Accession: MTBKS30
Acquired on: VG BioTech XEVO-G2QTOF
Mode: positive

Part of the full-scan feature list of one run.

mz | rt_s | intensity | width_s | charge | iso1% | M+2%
164.038 | 324 | 2.5e2 | 4 | - | - | -
435.252 | 324 | 2.2e2 | 9 | - | - | -
191.143 | 324 | 1.7e2 | 11 | - | - | -
219.172 | 325 | 3.3e2 | 3 | - | - | -
496.210 | 325 | 2.9e2 | 10 | - | - | -
530.189 | 325 | 1.3e2 | 13 | - | - | -
1290.316 | 326 | 2.7e2 | 9 | - | - | -
466.260 | 326 | 1.6e2 | 11 | - | - | -
173.130 | 326 | 1.5e2 | 11 | - | - | -
137.097 | 326 | 1.3e2 | 17 | - | - | -
586.218 | 328 | 4.2e2 | 11 | - | - | -
1133.321 | 328 | 4.1e2 | 9 | - | - | -
466.274 | 328 | 3.5e2 | 7 | - | - | -
1071.361 | 328 | 2.9e2 | 9 | - | - | -
155.106 | 328 | 2.5e2 | 22 | - | - | -
1252.319 | 328 | 2.4e2 | 8 | - | - | -
1135.327 | 328 | 2.2e2 | 9 | - | - | -
614.279 | 328 | 1.6e2 | 14 | - | - | -
467.264 | 328 | 1.3e2 | 21 | - | - | -
171.150 | 328 | 1.2e2 | 17 | - | - | -
163.037 | 330 | 2.5e2 | 13 | - | - | -
481.185 | 330 | 2.2e2 | 9 | - | - | -
675.216 | 330 | 1.8e2 | 14 | - | - | -
213.153 | 330 | 1.6e2 | 11 | - | - | -
135.116 | 330 | 1.6e2 | 10 | - | - | -
763.135 | 332 | 3.5e2 | 9 | - | - | -
609.154 | 332 | 2.5e2 | 7 | - | - | -
648.287 | 332 | 2.1e2 | 15 | - | - | -
139.111 | 333 | 2.3e2 | 10 | - | - | -
634.309 | 333 | 1.8e2 | 10 | - | - | -
149.931 | 333 | 1.4e2 | 9 | - | - | -
765.133 | 334 | 2.4e2 | 14 | - | - | -
500.192 | 334 | 1.7e2 | 15 | - | - | -
737.111 | 334 | 1.2e2 | 5 | - | - | -
692.245 | 335 | 1.7e2 | 7 | - | - | -
130.964 | 335 | 1.6e2 | 7 | - | - | -
1295.161 | 336 | 3.4e2 | 4 | - | - | -
1294.824 | 336 | 3.2e2 | 3 | 1 | 62 | -
1295.491 | 336 | 2.2e2 | 4 | 1 | 34 | -
632.301 | 336 | 2.0e2 | 10 | - | - | -
691.252 | 338 | 4.0e2 | 6 | - | - | -
153.125 | 338 | 1.9e2 | 4 | - | - | -
661.395 | 338 | 1.3e2 | 6 | - | - | -
112.018 | 338 | 2.9e2 | 7 | - | - | -
158.001 | 338 | 1.6e2 | 7 | - | - | -
183.138 | 339 | 2.4e2 | 6 | - | - | -
157.124 | 339 | 2.1e2 | 8 | - | - | -
169.975 | 339 | 1.7e2 | 6 | - | - | -
449.110 | 339 | 1.7e2 | 4 | - | - | -
1296.170 | 339 | 1.5e2 | 6 | - | - | -
567.231 | 339 | 1.4e2 | 9 | - | - | -
621.286 | 339 | 1.2e2 | 2 | - | - | -
512.207 | 339 | 2.6e2 | 3 | - | - | -
181.124 | 339 | 2.0e2 | 2 | - | - | -
648.299 | 339 | 1.6e2 | 4 | - | - | -
171.146 | 339 | 1.2e2 | 7 | - | - | -
967.625 | 339 | 4.0e2 | 2 | - | - | -
967.862 | 339 | 2.2e2 | 2 | - | - | -
130.967 | 339 | 2.2e2 | 8 | - | - | -
1305.484 | 339 | 1.4e2 | 7 | - | - | -
1289.164 | 340 | 3.0e2 | 3 | 3 | 172 | -
648.195 | 340 | 2.1e2 | 6 | - | - | -
1291.528 | 340 | 2.0e2 | 2 | - | - | -
1306.163 | 340 | 1.7e2 | 4 | - | - | -
499.194 | 341 | 3.4e2 | 4 | - | - | -
492.168 | 341 | 3.2e2 | 5 | - | - | -
621.179 | 341 | 2.7e2 | 8 | - | - | -
312.576 | 341 | 2.2e2 | 4 | - | - | -
539.192 | 341 | 2.1e2 | 5 | - | - | -
343.286 | 341 | 1.3e2 | 2 | - | - | -
219.174 | 341 | 1.3e2 | 7 | - | - | -
704.255 | 341 | 4.1e2 | 3 | - | - | -
303.584 | 341 | 1.7e2 | 4 | - | - | -
447.192 | 341 | 1.5e2 | 4 | - | - | -
355.104 | 341 | 1.4e2 | 8 | - | - | -
186.955 | 341 | 1.3e2 | 9 | - | - | -
529.176 | 342 | 2.3e2 | 4 | - | - | -
525.268 | 342 | 2.1e2 | 18 | - | - | -
493.175 | 342 | 2.1e2 | 11 | - | - | -
466.268 | 342 | 1.9e2 | 3 | - | - | -
464.174 | 342 | 1.7e2 | 3 | - | - | -
703.264 | 342 | 1.4e2 | 4 | - | - | -
300.650 | 343 | 4.2e2 | 3 | 2 | 44 | -
595.189 | 343 | 4.0e2 | 8 | - | - | -
279.647 | 343 | 3.9e2 | 4 | - | - | -
333.089 | 343 | 3.2e2 | 6 | 2 | 50 | -
647.264 | 343 | 2.5e2 | 2 | - | - | -
674.283 | 343 | 2.3e2 | 4 | - | - | -
639.336 | 343 | 2.1e2 | 4 | - | - | -
540.207 | 343 | 1.9e2 | 3 | - | - | -
481.178 | 343 | 1.8e2 | 5 | - | - | -
437.273 | 343 | 1.6e2 | 6 | - | - | -
640.176 | 343 | 1.6e2 | 6 | - | - | -
171.993 | 343 | 1.4e2 | 12 | - | - | -
463.183 | 343 | 4.7e2 | 4 | - | - | -
455.282 | 343 | 3.9e2 | 5 | - | - | -
545.226 | 343 | 1.4e2 | 6 | - | - | -
110.020 | 344 | 2.1e2 | 12 | - | - | -
90.505 | 344 | 1.6e2 | 3 | - | - | -
597.212 | 345 | 4.5e2 | 7 | - | - | -
139.113 | 345 | 2.8e2 | 7 | - | - | -
127.037 | 345 | 2.6e2 | 7 | - | - | -
927.461 | 345 | 2.3e2 | 4 | - | - | -
431.221 | 346 | 4.3e2 | 7 | - | - | -
449.230 | 346 | 4.1e2 | 11 | - | - | -
503.210 | 346 | 4.1e2 | 7 | - | - | -
541.211 | 346 | 3.3e2 | 7 | - | - | -
639.200 | 346 | 3.0e2 | 8 | - | - | -
395.331 | 346 | 2.2e2 | 12 | - | - | -
523.206 | 346 | 1.8e2 | 11 | - | - | -
613.176 | 348 | 3.3e2 | 7 | - | - | -
721.129 | 348 | 1.2e2 | 11 | - | - | -
209.151 | 349 | 1.5e2 | 12 | - | - | -
459.172 | 351 | 4.7e2 | 14 | - | - | -
493.184 | 351 | 3.6e2 | 11 | 1 | 36 | -
1219.303 | 351 | 3.3e2 | 7 | - | - | -
465.194 | 351 | 2.3e2 | 11 | - | - | -
552.230 | 351 | 1.9e2 | 8 | - | - | -
749.127 | 351 | 1.8e2 | 12 | - | - | -
479.220 | 351 | 1.5e2 | 7 | - | - | -
649.387 | 351 | 1.4e2 | 13 | - | - | -
135.116 | 351 | 1.2e2 | 14 | - | - | -
528.199 | 354 | 3.9e2 | 9 | - | - | -
749.155 | 354 | 2.2e2 | 10 | - | - | -
692.251 | 355 | 4.4e2 | 13 | - | - | -
164.038 | 355 | 3.6e2 | 8 | - | - | -
163.035 | 357 | 2.2e2 | 9 | - | - | -
188.957 | 357 | 1.5e2 | 2 | - | - | -
660.242 | 357 | 1.2e2 | 11 | - | - | -
909.452 | 358 | 3.1e2 | 5 | - | - | -
662.249 | 358 | 1.8e2 | 3 | - | - | -
158.960 | 358 | 3.9e2 | 8 | - | - | -
163.038 | 358 | 3.4e2 | 7 | - | - | -
493.191 | 358 | 1.8e2 | 5 | - | - | -
203.180 | 358 | 1.5e2 | 4 | - | - | -
90.503 | 358 | 1.3e2 | 5 | - | - | -
225.149 | 358 | 1.1e2 | 17 | - | - | -
600.286 | 359 | 3.1e2 | 5 | - | - | -
169.976 | 359 | 2.0e2 | 7 | - | - | -
133.099 | 359 | 1.3e2 | 16 | - | - | -
128.952 | 359 | 1.1e2 | 4 | - | - | -
153.127 | 360 | 1.9e2 | 19 | - | - | -
541.267 | 360 | 1.4e2 | 4 | - | - | -
663.256 | 360 | 1.3e2 | 4 | - | - | -
614.275 | 360 | 1.2e2 | 4 | - | - | -
674.255 | 361 | 2.6e2 | 4 | - | - | -
130.964 | 361 | 2.1e2 | 5 | - | - | -
616.294 | 361 | 2.1e2 | 5 | - | - | -
1071.402 | 361 | 1.9e2 | 4 | - | - | -
158.003 | 361 | 1.8e2 | 4 | - | - | -
125.096 | 361 | 1.8e2 | 4 | - | - | -
523.222 | 361 | 1.8e2 | 6 | - | - | -
648.204 | 361 | 1.6e2 | 11 | - | - | -
155.104 | 361 | 1.4e2 | 3 | - | - | -
110.020 | 362 | 4.3e2 | 5 | - | - | -
550.206 | 362 | 2.5e2 | 4 | - | - | -
186.957 | 362 | 2.0e2 | 6 | - | - | -
526.204 | 363 | 3.7e2 | 5 | - | - | -
929.449 | 363 | 3.0e2 | 3 | - | - | -
646.409 | 363 | 2.9e2 | 3 | - | - | -
546.213 | 363 | 1.4e2 | 4 | - | - | -
195.994 | 363 | 1.3e2 | 5 | - | - | -
984.293 | 363 | 2.4e2 | 4 | - | - | -
1070.393 | 363 | 1.6e2 | 5 | - | - | -
635.306 | 363 | 1.4e2 | 5 | - | - | -
379.341 | 364 | 4.7e2 | 3 | - | - | -
139.985 | 364 | 1.7e2 | 2 | - | - | -
543.273 | 364 | 1.3e2 | 6 | - | - | -
529.213 | 364 | 2.5e2 | 3 | - | - | -
158.000 | 364 | 1.4e2 | 5 | - | - | -
449.104 | 364 | 1.2e2 | 4 | - | - | -
985.282 | 364 | 1.1e2 | 2 | - | - | -
629.267 | 364 | 4.3e2 | 4 | 1 | 41 | -
625.184 | 364 | 1.7e2 | 1 | - | - | -
171.141 | 364 | 1.7e2 | 6 | - | - | -
527.201 | 365 | 2.3e2 | 8 | - | - | -
661.149 | 365 | 1.6e2 | 5 | - | - | -
130.969 | 365 | 1.4e2 | 2 | - | - | -
497.232 | 365 | 4.1e2 | 3 | - | - | -
523.215 | 365 | 1.4e2 | 2 | - | - | -
465.224 | 365 | 1.2e2 | 5 | - | - | -
510.189 | 365 | 2.8e2 | 1 | - | - | -
184.987 | 365 | 1.9e2 | 3 | - | - | -
630.266 | 365 | 1.8e2 | 4 | - | - | -
110.016 | 365 | 1.5e2 | 2 | - | - | -
239.160 | 365 | 1.4e2 | 2 | - | - | -
640.218 | 366 | 2.3e2 | 1 | - | - | -
128.952 | 366 | 1.6e2 | 3 | - | - | -
525.220 | 366 | 1.5e2 | 3 | - | - | -
405.281 | 366 | 1.3e2 | 3 | - | - | -
513.222 | 366 | 1.2e2 | 3 | - | - | -
557.217 | 366 | 2.0e2 | 4 | - | - | -
224.161 | 366 | 1.2e2 | 3 | - | - | -
186.955 | 366 | 3.1e2 | 6 | - | - | -
503.207 | 366 | 1.7e2 | 3 | - | - | -
158.004 | 366 | 1.6e2 | 2 | - | - | -
497.245 | 367 | 3.5e2 | 2 | - | - | -
650.300 | 367 | 2.0e2 | 3 | - | - | -
538.214 | 367 | 1.7e2 | 2 | - | - | -
169.123 | 367 | 1.4e2 | 3 | - | - | -
